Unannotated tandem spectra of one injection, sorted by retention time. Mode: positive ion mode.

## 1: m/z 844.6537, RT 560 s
# peak_mz	Int.
184.074	100
86.097	19
786.603	15
125.000	7
787.606	3
699.591	2
131.873	2
60.082	2
494.159	2
225.032	1

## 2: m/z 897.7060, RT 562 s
# peak_mz	Int.
184.074	100
86.097	18
810.602	15
125.000	9
811.612	4
185.077	3
104.108	2

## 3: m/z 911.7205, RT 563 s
# peak_mz	Int.
184.074	100
810.602	20
86.097	17
125.000	8
811.599	5
104.108	1
185.078	1

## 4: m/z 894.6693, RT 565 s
# peak_mz	Int.
184.074	100
836.619	19
86.097	17
125.000	10
837.622	5
185.078	1
71.074	1

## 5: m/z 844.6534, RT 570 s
# peak_mz	Int.
184.074	100
86.097	17
786.602	15
125.000	9
60.082	3
787.606	3
185.077	2
104.108	1

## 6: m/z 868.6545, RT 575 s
# peak_mz	Int.
184.074	100
86.097	17
810.601	15
125.000	9
811.606	3
104.108	1
185.078	1
71.074	1

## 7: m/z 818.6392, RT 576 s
# peak_mz	Int.
184.074	100
86.097	19
125.000	11
760.586	7
60.082	3
185.077	3
71.074	1

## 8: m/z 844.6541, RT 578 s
# peak_mz	Int.
184.074	100
86.097	16
786.602	13
125.000	8
60.082	3
787.604	3
185.077	2
104.107	1

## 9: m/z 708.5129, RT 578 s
# peak_mz	Int.
495.267	100
663.455	83
383.141	61
439.205	59
327.079	44
551.332	39
607.392	35
664.457	22
496.270	17
57.071	14
608.395	9
440.210	8
552.333	8
384.145	7
708.513	6
328.085	2
251.048	2
383.092	2

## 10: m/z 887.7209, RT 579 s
# peak_mz	Int.
184.074	100
786.601	18
86.097	15
125.000	8
787.612	5
185.077	3
71.074	1

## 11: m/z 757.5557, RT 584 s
# peak_mz	Int.
184.074	100
86.097	14
125.000	11
299.063	4
402.054	3
104.108	2
621.183	2
226.763	2
77.112	2

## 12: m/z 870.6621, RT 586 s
# peak_mz	Int.
184.074	100
86.097	21
812.616	12
125.000	10
811.608	2
652.057	2
563.634	2
425.478	2
71.074	2
402.071	2
539.785	2
185.077	2
116.989	2
122.984	2

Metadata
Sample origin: Homo sapiens
Preparation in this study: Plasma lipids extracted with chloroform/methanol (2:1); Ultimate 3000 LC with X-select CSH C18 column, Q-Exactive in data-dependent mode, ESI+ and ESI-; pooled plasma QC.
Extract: chloroform/methanol (2:1)
Material: plasma
Method: positive mode (ESI+)
Data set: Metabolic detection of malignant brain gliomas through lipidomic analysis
